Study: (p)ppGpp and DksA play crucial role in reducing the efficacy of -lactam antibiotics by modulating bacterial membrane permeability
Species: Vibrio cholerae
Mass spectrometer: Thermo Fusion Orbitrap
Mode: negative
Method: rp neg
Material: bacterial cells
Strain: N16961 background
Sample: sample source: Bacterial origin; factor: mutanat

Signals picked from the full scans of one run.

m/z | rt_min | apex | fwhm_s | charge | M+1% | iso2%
727.0391 | 9.68 | 1.4e4 | 27 | - | - | -
180.8996 | 9.68 | 1.4e4 | 46 | - | - | -
255.9220 | 9.68 | 1.3e4 | 14 | - | - | -
341.1794 | 9.71 | 3.1e4 | 7 | - | - | -
414.9818 | 9.71 | 2.8e4 | 18 | - | - | -
520.9858 | 9.71 | 2.5e4 | 41 | - | - | -
535.0205 | 9.71 | 2.4e4 | 46 | - | - | -
661.0302 | 9.71 | 2.4e4 | 43 | - | - | -
557.0235 | 9.71 | 2.3e4 | 55 | - | - | -
478.9946 | 9.71 | 2.2e4 | 46 | - | - | -
446.9879 | 9.71 | 2.2e4 | 36 | - | - | -
659.0146 | 9.71 | 2.0e4 | 43 | - | - | -
495.0271 | 9.71 | 1.8e4 | 84 | - | - | -
483.0254 | 9.71 | 1.7e4 | 29 | - | - | -
471.0249 | 9.71 | 1.7e4 | 23 | - | - | -
577.0475 | 9.71 | 1.7e4 | 37 | - | - | -
454.9936 | 9.74 | 3.8e4 | 36 | - | - | -
529.0107 | 9.74 | 3.3e4 | 46 | - | - | -
511.0007 | 9.74 | 3.1e4 | 43 | - | - | -
449.0031 | 9.74 | 3.0e4 | 34 | - | - | -
514.9951 | 9.74 | 3.0e4 | 50 | - | - | -
663.0263 | 9.74 | 2.7e4 | 41 | - | - | -
461.0041 | 9.74 | 2.7e4 | 48 | - | - | -
600.9927 | 9.74 | 2.7e4 | 39 | - | - | -
495.0077 | 9.74 | 2.6e4 | 68 | - | - | -
595.0385 | 9.74 | 2.5e4 | 43 | - | - | -
575.0144 | 9.74 | 2.5e4 | 50 | - | - | -
577.0113 | 9.74 | 2.5e4 | 48 | - | - | -
541.0106 | 9.74 | 2.4e4 | 46 | - | - | -
543.0263 | 9.74 | 2.4e4 | 46 | - | - | -
515.0311 | 9.74 | 2.3e4 | 25 | - | - | -
533.0221 | 9.74 | 2.3e4 | 37 | - | - | -
679.0209 | 9.74 | 2.3e4 | 43 | - | - | -
603.0083 | 9.74 | 2.2e4 | 50 | - | - | -
611.0333 | 9.74 | 2.2e4 | 52 | - | - | -
528.9917 | 9.74 | 2.2e4 | 43 | - | - | -
422.9878 | 9.74 | 2.2e4 | 46 | - | - | -
501.0165 | 9.74 | 2.1e4 | 54 | - | - | -
627.0447 | 9.74 | 2.0e4 | 39 | - | - | -
635.0145 | 9.74 | 2.0e4 | 45 | - | - | -
593.0055 | 9.74 | 2.0e4 | 66 | - | - | -
517.0300 | 9.74 | 1.9e4 | 43 | - | - | -
523.0194 | 9.74 | 1.8e4 | 39 | - | - | -
650.9906 | 9.74 | 1.8e4 | 36 | - | - | -
521.0230 | 9.74 | 1.8e4 | 48 | - | - | -
593.0427 | 9.74 | 1.8e4 | 43 | - | - | -
539.0324 | 9.74 | 1.8e4 | 29 | - | - | -
659.0511 | 9.74 | 1.7e4 | 30 | - | - | -
591.0267 | 9.74 | 1.7e4 | 50 | - | - | -
579.0636 | 9.74 | 1.6e4 | 12 | - | - | -
653.0051 | 9.74 | 1.6e4 | 37 | - | - | -
581.0427 | 9.74 | 1.6e4 | 27 | - | - | -
691.0211 | 9.74 | 1.5e4 | 18 | - | - | -
402.9807 | 9.74 | 1.5e4 | 18 | - | - | -
643.0017 | 9.74 | 1.4e4 | 36 | - | - | -
547.0015 | 9.77 | 3.8e4 | 37 | - | - | -
622.9949 | 9.77 | 3.6e4 | 37 | - | - | -
615.0449 | 9.77 | 3.3e4 | 37 | - | - | -
701.0230 | 9.77 | 3.2e4 | 37 | - | - | -
561.0171 | 9.77 | 3.2e4 | 45 | - | - | -
469.0092 | 9.77 | 3.2e4 | 34 | - | - | -
507.0071 | 9.77 | 3.0e4 | 41 | - | - | -
632.9990 | 9.77 | 3.0e4 | 41 | - | - | -
613.0293 | 9.77 | 2.8e4 | 41 | - | - | -
430.9953 | 9.77 | 2.6e4 | 73 | - | - | -
697.0479 | 9.77 | 2.6e4 | 30 | - | - | -
733.0296 | 9.77 | 2.5e4 | 45 | - | - | -
489.0159 | 9.77 | 2.4e4 | 36 | - | - | -
677.0419 | 9.77 | 2.3e4 | 36 | - | - | -
695.0325 | 9.77 | 2.3e4 | 39 | - | - | -
681.0169 | 9.77 | 2.2e4 | 45 | - | - | -
629.0044 | 9.77 | 2.2e4 | 37 | - | - | -
558.9827 | 9.77 | 2.2e4 | 39 | - | - | -
258.9161 | 9.77 | 2.0e4 | 376 | - | - | -
713.0233 | 9.77 | 2.0e4 | 37 | - | - | -
491.0135 | 9.77 | 2.0e4 | 43 | - | - | -
679.0568 | 9.77 | 2.0e4 | 36 | - | - | -
398.9872 | 9.77 | 1.9e4 | 20 | - | - | -
162.8390 | 9.77 | 1.8e4 | 62 | - | - | -
459.3271 | 9.77 | 1.8e4 | 21 | - | - | -
612.9930 | 9.77 | 1.8e4 | 39 | - | - | -
729.0181 | 9.77 | 1.7e4 | 37 | - | - | -
582.9832 | 9.77 | 1.6e4 | 30 | - | - | -
677.0052 | 9.77 | 1.6e4 | 18 | - | - | -
580.9870 | 9.77 | 1.3e4 | 43 | - | - | -
715.0025 | 9.77 | 1.2e4 | 21 | - | - | -
487.0001 | 9.80 | 3.6e4 | 34 | - | - | -
631.0200 | 9.80 | 3.3e4 | 43 | - | - | -
475.0003 | 9.80 | 3.3e4 | 37 | - | - | -
590.9889 | 9.80 | 3.1e4 | 39 | - | - | -
649.0106 | 9.80 | 3.1e4 | 43 | - | - | -
519.0071 | 9.80 | 2.9e4 | 41 | - | - | -
466.9939 | 9.80 | 2.8e4 | 39 | - | - | -
513.0176 | 9.80 | 2.5e4 | 80 | - | - | -
645.0357 | 9.80 | 2.5e4 | 39 | - | - | -
634.9950 | 9.80 | 2.3e4 | 41 | - | - | -
585.0176 | 9.80 | 2.3e4 | 50 | - | - | -
643.0202 | 9.80 | 2.3e4 | 45 | - | - | -
506.9891 | 9.80 | 2.3e4 | 50 | - | - | -
661.0108 | 9.80 | 2.3e4 | 29 | - | - | -
607.0204 | 9.80 | 2.2e4 | 54 | - | - | -
617.0239 | 9.80 | 2.2e4 | 30 | - | - | -
494.9886 | 9.80 | 2.1e4 | 45 | - | - | -
532.9858 | 9.80 | 2.0e4 | 43 | - | - | -
621.0357 | 9.80 | 1.9e4 | 36 | - | - | -
240.9288 | 9.80 | 1.9e4 | 148 | - | - | -
567.0269 | 9.80 | 1.8e4 | 46 | - | - | -
516.9931 | 9.80 | 1.8e4 | 89 | - | - | -
588.9924 | 9.80 | 1.8e4 | 36 | - | - | -
570.9829 | 9.80 | 1.6e4 | 37 | - | - | -
328.9039 | 9.80 | 1.6e4 | 37 | - | - | -
661.0662 | 9.80 | 1.6e4 | 25 | - | - | -
649.0303 | 9.80 | 1.5e4 | 39 | - | - | -
709.0481 | 9.80 | 1.5e4 | 16 | - | - | -
527.0313 | 9.80 | 1.4e4 | 13 | - | - | -
524.9802 | 9.80 | 1.3e4 | 30 | - | - | -
564.9920 | 9.83 | 3.0e4 | 41 | - | - | -
551.0130 | 9.83 | 3.0e4 | 39 | - | - | -
538.9956 | 9.83 | 2.6e4 | 45 | - | - | -
543.0078 | 9.83 | 2.5e4 | 61 | - | - | -
593.0235 | 9.83 | 2.4e4 | 45 | - | - | -
523.3044 | 9.83 | 2.3e4 | 11 | - | - | -
539.0138 | 9.83 | 2.1e4 | 62 | - | - | -
573.0176 | 9.83 | 1.8e4 | 30 | - | - | -
353.2157 | 9.83 | 1.8e4 | 37 | - | - | -
625.0294 | 9.83 | 1.7e4 | 41 | - | - | -
704.9981 | 9.83 | 1.6e4 | 34 | - | - | -
544.9859 | 9.83 | 1.6e4 | 32 | - | - | -
623.0136 | 9.83 | 1.5e4 | 23 | - | - | -
571.0387 | 9.83 | 1.5e4 | 20 | - | - | -
603.0451 | 9.83 | 1.4e4 | 21 | - | - | -
646.9954 | 9.83 | 1.3e4 | 34 | - | - | -
747.0454 | 9.83 | 1.2e4 | 18 | - | - | -
410.9877 | 9.86 | 3.4e4 | 25 | - | - | -
531.0072 | 9.86 | 3.2e4 | 43 | - | - | -
552.9919 | 9.86 | 2.8e4 | 50 | - | - | -
548.9983 | 9.86 | 2.8e4 | 54 | - | - | -
434.9873 | 9.86 | 2.7e4 | 34 | - | - | -
524.9981 | 9.86 | 2.7e4 | 57 | - | - | -
526.9952 | 9.86 | 2.2e4 | 41 | - | - | -
583.0190 | 9.86 | 2.1e4 | 32 | - | - | -
492.9914 | 9.86 | 2.1e4 | 61 | - | - | -
500.9794 | 9.86 | 1.9e4 | 36 | - | - | -
530.9892 | 9.86 | 1.9e4 | 59 | - | - | -
667.0206 | 9.86 | 1.5e4 | 39 | - | - | -
640.9861 | 9.86 | 1.5e4 | 18 | - | - | -
687.0075 | 9.89 | 3.4e4 | 45 | - | - | -
378.9811 | 9.89 | 3.0e4 | 9 | - | - | -
512.9984 | 9.89 | 2.6e4 | 66 | - | - | -
192.9288 | 9.89 | 2.6e4 | 348 | - | - | -
560.9978 | 9.89 | 2.3e4 | 37 | - | - | -
719.0137 | 9.89 | 2.2e4 | 39 | - | - | -
563.0147 | 9.89 | 2.1e4 | 71 | - | - | -
499.0025 | 9.89 | 2.1e4 | 89 | - | - | -
589.0294 | 9.89 | 2.1e4 | 48 | - | - | -
711.0273 | 9.89 | 2.1e4 | 46 | - | - | -
571.0192 | 9.89 | 2.0e4 | 37 | - | - | -
553.0284 | 9.89 | 1.9e4 | 27 | - | - | -
667.0015 | 9.89 | 1.9e4 | 41 | - | - | -
672.9920 | 9.89 | 1.9e4 | 29 | - | - | -
576.9924 | 9.89 | 1.8e4 | 34 | - | - | -
620.9985 | 9.89 | 1.6e4 | 39 | - | - | -
565.0279 | 9.89 | 1.6e4 | 23 | - | - | -
682.9969 | 9.89 | 1.6e4 | 36 | - | - | -
618.9847 | 9.89 | 1.2e4 | 20 | - | - | -
547.0375 | 9.89 | 1.2e4 | 11 | - | - | -
651.0073 | 9.89 | 1.2e4 | 29 | - | - | -
653.0425 | 9.89 | 1.1e4 | 9 | - | - | -
504.9912 | 9.92 | 2.5e4 | 39 | - | - | -
559.0017 | 9.92 | 2.4e4 | 45 | - | - | -
589.0098 | 9.92 | 2.4e4 | 32 | - | - | -
562.9954 | 9.92 | 2.3e4 | 57 | - | - | -
536.9981 | 9.92 | 2.2e4 | 45 | - | - | -
484.9846 | 9.92 | 2.1e4 | 36 | - | - | -
545.0239 | 9.92 | 1.9e4 | 78 | - | - | -
488.9795 | 9.92 | 1.8e4 | 34 | - | - | -
699.0074 | 9.92 | 1.7e4 | 41 | - | - | -
603.0251 | 9.92 | 1.7e4 | 27 | - | - | -
627.0276 | 9.92 | 1.7e4 | 62 | - | - | -
448.9845 | 9.92 | 1.7e4 | 23 | - | - | -
591.0085 | 9.92 | 1.7e4 | 45 | - | - | -
644.9992 | 9.92 | 1.6e4 | 41 | - | - | -
496.9851 | 9.92 | 1.5e4 | 27 | - | - | -
737.0043 | 9.92 | 1.4e4 | 30 | - | - | -
731.0137 | 9.92 | 1.4e4 | 29 | - | - | -
621.0160 | 9.92 | 1.4e4 | 27 | - | - | -
596.9983 | 9.95 | 2.6e4 | 45 | - | - | -
472.9845 | 9.95 | 2.5e4 | 41 | - | - | -
557.0047 | 9.95 | 2.3e4 | 54 | - | - | -
602.9889 | 9.95 | 2.1e4 | 36 | - | - | -
625.0112 | 9.95 | 1.9e4 | 46 | - | - | -
693.0168 | 9.95 | 1.7e4 | 29 | - | - | -
554.9883 | 9.95 | 1.5e4 | 27 | - | - | -
510.9826 | 9.95 | 1.2e4 | 20 | - | - | -
92.9278 | 9.95 | 1.1e4 | 23 | - | - | -
614.9895 | 9.98 | 1.6e4 | 36 | - | - | -
574.9954 | 10.01 | 1.6e4 | 45 | - | - | -
546.9824 | 10.01 | 1.6e4 | 29 | - | - | -
452.9781 | 10.01 | 1.5e4 | 27 | - | - | -
228.9906 | 10.01 | 1.4e4 | 37 | - | - | -
769.0100 | 10.01 | 1.4e4 | 21 | - | - | -
157.0117 | 10.04 | 3.9e4 | 119 | - | - | -
294.9536 | 10.04 | 3.3e4 | 142 | - | - | -
601.0099 | 10.04 | 2.3e4 | 41 | - | - | -
581.0054 | 10.04 | 2.3e4 | 73 | - | - | -
277.1447 | 10.04 | 2.0e4 | 7 | - | - | -
751.0199 | 10.04 | 1.7e4 | 32 | - | - | -
160.9760 | 10.04 | 1.6e4 | 327 | - | - | -
711.0074 | 10.04 | 1.5e4 | 16 | - | - | -
641.0049 | 10.04 | 1.4e4 | 36 | - | - | -
679.0005 | 10.04 | 1.4e4 | 20 | - | - | -
671.0328 | 10.04 | 1.4e4 | 29 | - | - | -
578.9886 | 10.04 | 1.2e4 | 16 | - | - | -
675.0077 | 10.04 | 1.2e4 | 25 | - | - | -
292.9869 | 10.04 | 1.2e4 | 23 | - | - | -
218.9887 | 10.04 | 1.1e4 | 11 | - | - | -
272.9969 | 10.04 | 1.0e4 | 18 | - | - | -
729.0537 | 10.04 | 9.9e3 | 9 | - | - | -
569.0036 | 10.07 | 2.7e4 | 41 | - | - | -
174.0019 | 10.07 | 2.1e4 | 62 | - | - | -
586.9943 | 10.07 | 1.9e4 | 30 | - | - | -
522.9819 | 10.07 | 1.8e4 | 23 | - | - | -
607.0009 | 10.07 | 1.8e4 | 39 | - | - | -
566.9882 | 10.07 | 1.7e4 | 34 | - | - | -
159.9792 | 10.07 | 1.7e4 | 57 | - | - | -
639.0266 | 10.07 | 1.6e4 | 34 | - | - | -
542.9889 | 10.07 | 1.5e4 | 43 | - | - | -
689.0233 | 10.07 | 1.3e4 | 21 | - | - | -
610.9950 | 10.07 | 1.3e4 | 23 | - | - | -
677.0236 | 10.07 | 1.2e4 | 12 | - | - | -
594.9836 | 10.07 | 1.2e4 | 12 | - | - | -
534.9822 | 10.07 | 1.2e4 | 23 | - | - | -
428.9780 | 10.10 | 1.5e4 | 7 | - | - | -
307.1376 | 10.13 | 1.7e4 | 20 | - | - | -
598.9950 | 10.13 | 1.6e4 | 27 | - | - | -
657.0177 | 10.13 | 1.5e4 | 52 | - | - | -
284.9970 | 10.13 | 1.3e4 | 21 | - | - | -
332.9981 | 10.13 | 1.1e4 | 110 | - | - | -
194.9243 | 10.13 | 1.1e4 | 41 | - | - | -
256.9856 | 10.13 | 1.1e4 | 14 | - | - | -
673.0105 | 10.13 | 1.1e4 | 11 | - | - | -
815.5065 | 10.16 | 1.7e4 | 25 | - | - | -
825.4707 | 10.16 | 1.7e4 | 34 | - | - | -
785.4594 | 10.16 | 1.3e4 | 46 | - | - | -
920.4867 | 10.16 | 1.3e4 | 14 | - | - | -
663.0079 | 10.16 | 1.2e4 | 16 | - | - | -
90.9930 | 10.16 | 1.2e4 | 12 | - | - | -
665.0224 | 10.16 | 1.1e4 | 12 | - | - | -
224.9992 | 10.16 | 1.0e4 | 21 | - | - | -
745.0295 | 10.16 | 1.0e4 | 9 | - | - | -
702.5083 | 10.19 | 2.8e4 | 34 | - | - | -
852.4990 | 10.19 | 2.7e4 | 20 | 1 | 53 | -
377.2730 | 10.19 | 2.4e4 | 48 | - | - | -
787.4748 | 10.19 | 2.2e4 | 23 | 1 | 52 | -
813.4905 | 10.19 | 1.9e4 | 25 | - | - | -
619.0005 | 10.19 | 1.7e4 | 23 | - | - | -
713.4379 | 10.19 | 1.4e4 | 12 | - | - | -
873.4904 | 10.19 | 1.1e4 | 23 | - | - | -
549.2449 | 10.19 | 1.0e4 | 16 | - | - | -
636.9913 | 10.19 | 1.0e4 | 12 | - | - | -
146.9611 | 10.19 | 9.0e3 | 34 | - | - | -
776.5540 | 10.22 | 1.5e4 | 18 | - | - | -
812.5429 | 10.22 | 1.4e4 | 20 | - | - | -
114.9897 | 10.22 | 1.2e4 | 43 | - | - | -
695.0138 | 10.22 | 1.1e4 | 18 | - | - | -
774.4827 | 10.22 | 1.1e4 | 12 | - | - | -
772.4755 | 10.22 | 1.1e4 | 18 | - | - | -
283.0014 | 10.22 | 1.0e4 | 32 | - | - | -
175.9687 | 10.22 | 1.0e4 | 21 | - | - | -
730.5402 | 10.22 | 9.4e3 | 34 | - | - | -
265.0936 | 10.28 | 2.9e4 | 7 | - | - | -
537.0977 | 10.31 | 1.4e4 | 7 | - | - | -
274.9961 | 10.34 | 6.0e3 | 57 | - | - | -
269.2122 | 10.36 | 3.6e4 | 7 | - | - | -
585.2901 | 10.36 | 1.7e4 | 9 | - | - | -
70.1168 | 10.36 | 1.3e4 | 7 | - | - | -
218.9885 | 10.36 | 9.8e3 | 12 | - | - | -
252.9907 | 10.36 | 6.6e3 | 12 | - | - | -
377.1407 | 10.36 | 6.4e3 | 12 | - | - | -
299.2591 | 10.39 | 3.4e4 | 9 | - | - | -
132.9424 | 10.39 | 6.9e3 | 9 | - | - | -
491.0864 | 10.39 | 6.6e3 | 7 | - | - | -
604.2663 | 10.39 | 6.3e3 | 11 | - | - | -
170.8332 | 10.39 | 5.9e3 | 9 | - | - | -
355.1117 | 10.42 | 3.7e4 | 11 | - | - | -
617.2954 | 10.42 | 1.9e4 | 7 | - | - | -
986.6538 | 10.42 | 1.6e4 | 11 | 1 | 98 | -
321.1530 | 10.42 | 1.5e4 | 21 | - | - | -
357.1087 | 10.42 | 1.5e4 | 9 | - | - | -
569.1029 | 10.42 | 1.2e4 | 7 | - | - | -
423.0992 | 10.42 | 1.1e4 | 7 | - | - | -
411.1333 | 10.42 | 1.1e4 | 7 | - | - | -
792.5037 | 10.42 | 6.2e3 | 9 | - | - | -
297.2167 | 10.45 | 2.3e4 | 11 | - | - | -
427.1110 | 10.45 | 1.5e4 | 11 | - | - | -
450.1180 | 10.45 | 1.1e4 | 7 | - | - | -
437.2674 | 10.45 | 1.1e4 | 7 | - | - | -
91.0131 | 10.45 | 8.8e3 | 37 | - | - | -
495.0989 | 10.45 | 7.9e3 | 9 | - | - | -
499.0200 | 10.45 | 7.4e3 | 14 | - | - | -
394.1752 | 10.45 | 7.3e3 | 21 | - | - | -
339.0077 | 10.45 | 5.8e3 | 12 | - | - | -
269.0018 | 10.45 | 5.4e3 | 11 | - | - | -
649.5529 | 10.48 | 2.2e4 | 23 | 1 | 54 | -
701.0229 | 10.48 | 7.3e3 | 11 | - | - | -
770.5710 | 10.48 | 6.9e3 | 21 | - | - | -
397.0104 | 10.48 | 6.6e3 | 16 | - | - | -
432.9918 | 10.48 | 6.5e3 | 76 | - | - | -
229.1082 | 10.48 | 6.1e3 | 34 | - | - | -
325.0092 | 10.48 | 5.8e3 | 30 | - | - | -
183.0662 | 10.51 | 3.6e4 | 82 | - | - | -
139.0763 | 10.51 | 1.3e4 | 41 | - | - | -
251.0926 | 10.51 | 1.3e4 | 44 | - | - | -
746.4521 | 10.51 | 1.2e4 | 18 | - | - | -
218.9885 | 10.51 | 9.9e3 | 18 | - | - | -
340.9841 | 10.51 | 8.3e3 | 82 | - | - | -
417.0167 | 10.51 | 7.4e3 | 16 | - | - | -
619.4347 | 10.51 | 7.1e3 | 32 | - | - | -
267.0063 | 10.51 | 6.6e3 | 73 | - | - | -
246.9813 | 10.51 | 6.3e3 | 14 | - | - | -
399.0261 | 10.51 | 5.7e3 | 12 | - | - | -
775.5510 | 10.54 | 2.9e4 | 48 | - | - | -
313.2384 | 10.54 | 2.8e4 | 7 | - | - | -
508.2215 | 10.54 | 2.0e4 | 9 | - | - | -
650.4405 | 10.54 | 1.0e4 | 14 | - | - | -
453.2716 | 10.54 | 9.4e3 | 11 | - | - | -
520.2559 | 10.54 | 8.7e3 | 9 | - | - | -
131.0712 | 10.54 | 7.8e3 | 76 | - | - | -
840.4805 | 10.54 | 7.5e3 | 14 | - | - | -
292.9869 | 10.54 | 7.3e3 | 23 | - | - | -
314.9882 | 10.54 | 7.0e3 | 20 | - | - | -
343.0003 | 10.54 | 6.1e3 | 14 | - | - | -
235.0000 | 10.54 | 5.8e3 | 44 | - | - | -
824.4677 | 10.57 | 3.3e4 | 18 | 1 | 50 | -
295.2280 | 10.57 | 1.3e4 | 11 | - | - | -
751.4882 | 10.57 | 1.2e4 | 32 | - | - | -
515.0145 | 10.57 | 9.0e3 | 21 | - | - | -
549.0170 | 10.57 | 8.7e3 | 82 | - | - | -
118.9267 | 10.57 | 7.9e3 | 25 | - | - | -
673.4818 | 10.57 | 7.8e3 | 21 | - | - | -
779.5199 | 10.57 | 7.7e3 | 11 | - | - | -
171.0662 | 10.57 | 7.5e3 | 82 | - | - | -
389.2100 | 10.57 | 7.1e3 | 18 | - | - | -
563.0145 | 10.57 | 6.9e3 | 16 | - | - | -
389.0051 | 10.57 | 6.8e3 | 57 | - | - | -
205.0294 | 10.57 | 6.8e3 | 14 | - | - | -
415.0012 | 10.57 | 6.1e3 | 16 | - | - | -
680.9975 | 10.57 | 5.8e3 | 12 | - | - | -
550.9953 | 10.57 | 5.6e3 | 12 | - | - | -
735.4821 | 10.60 | 2.0e4 | 27 | 1 | 35 | -
253.1446 | 10.60 | 1.1e4 | 30 | - | - | -
598.5168 | 10.60 | 9.3e3 | 11 | - | - | -
788.4781 | 10.60 | 8.8e3 | 18 | - | - | -
773.4707 | 10.60 | 8.4e3 | 16 | - | - | -
420.9918 | 10.60 | 7.8e3 | 91 | - | - | -
747.4550 | 10.60 | 7.4e3 | 39 | - | - | -
394.9950 | 10.60 | 7.3e3 | 18 | - | - | -
565.0111 | 10.60 | 6.8e3 | 14 | - | - | -
535.0014 | 10.60 | 6.7e3 | 48 | - | - | -
279.1637 | 10.63 | 3.8e4 | 12 | - | - | -
137.0355 | 10.63 | 8.1e3 | 37 | - | - | -
762.4389 | 10.66 | 3.6e4 | 9 | 1 | 39 | -
470.1978 | 10.66 | 1.5e4 | 7 | - | - | -
311.0986 | 10.66 | 1.4e4 | 21 | - | - | -
269.0056 | 10.66 | 5.9e3 | 21 | - | - | -
309.7128 | 10.69 | 3.2e4 | 5 | - | - | -
369.1273 | 10.69 | 2.4e4 | 12 | - | - | -
515.1308 | 10.69 | 1.1e4 | 21 | - | - | -
371.1243 | 10.69 | 1.0e4 | 9 | - | - | -
283.2643 | 10.69 | 7.9e3 | 7 | - | - | -
311.2377 | 10.72 | 3.8e4 | 14 | - | - | -
312.6351 | 10.72 | 3.3e4 | 11 | - | - | -
311.2203 | 10.72 | 3.0e4 | 9 | - | - | -
396.1463 | 10.72 | 2.7e4 | 18 | - | - | -
645.3270 | 10.72 | 2.3e4 | 9 | - | - | -
441.1267 | 10.72 | 1.2e4 | 11 | - | - | -
431.5579 | 10.72 | 6.5e3 | 11 | - | - | -
299.0149 | 10.72 | 4.9e3 | 20 | - | - | -
183.0115 | 10.75 | 2.5e4 | 14 | - | - | -
309.7177 | 10.75 | 2.1e4 | 11 | - | - | -
312.6302 | 10.75 | 2.1e4 | 7 | - | - | -
77.9175 | 10.75 | 1.2e4 | 7 | - | - | -
549.2447 | 10.75 | 1.1e4 | 20 | - | - | -
425.1491 | 10.75 | 7.7e3 | 9 | - | - | -
314.1760 | 10.78 | 2.0e4 | 14 | - | - | -
421.1880 | 10.78 | 1.4e4 | 7 | - | - | -
998.6535 | 10.78 | 1.2e4 | 11 | 1 | 75 | -
383.3531 | 10.78 | 5.2e3 | 9 | - | - | -
974.6535 | 10.81 | 3.0e4 | 14 | 1 | 58 | 25
299.2596 | 10.81 | 2.8e4 | 9 | - | - | -
90.9944 | 10.81 | 1.0e4 | 36 | - | - | -
321.2101 | 10.81 | 9.0e3 | 11 | - | - | -
218.9881 | 10.84 | 1.0e4 | 20 | - | - | -
90.9948 | 10.84 | 8.4e3 | 27 | - | - | -
513.0182 | 10.84 | 8.3e3 | 23 | - | - | -
327.1640 | 10.84 | 6.6e3 | 11 | - | - | -
346.9939 | 10.84 | 5.5e3 | 7 | - | - | -
183.0075 | 10.84 | 5.2e3 | 9 | - | - | -
581.5266 | 10.84 | 5.1e3 | 9 | - | - | -
285.0168 | 10.84 | 5.1e3 | 23 | - | - | -
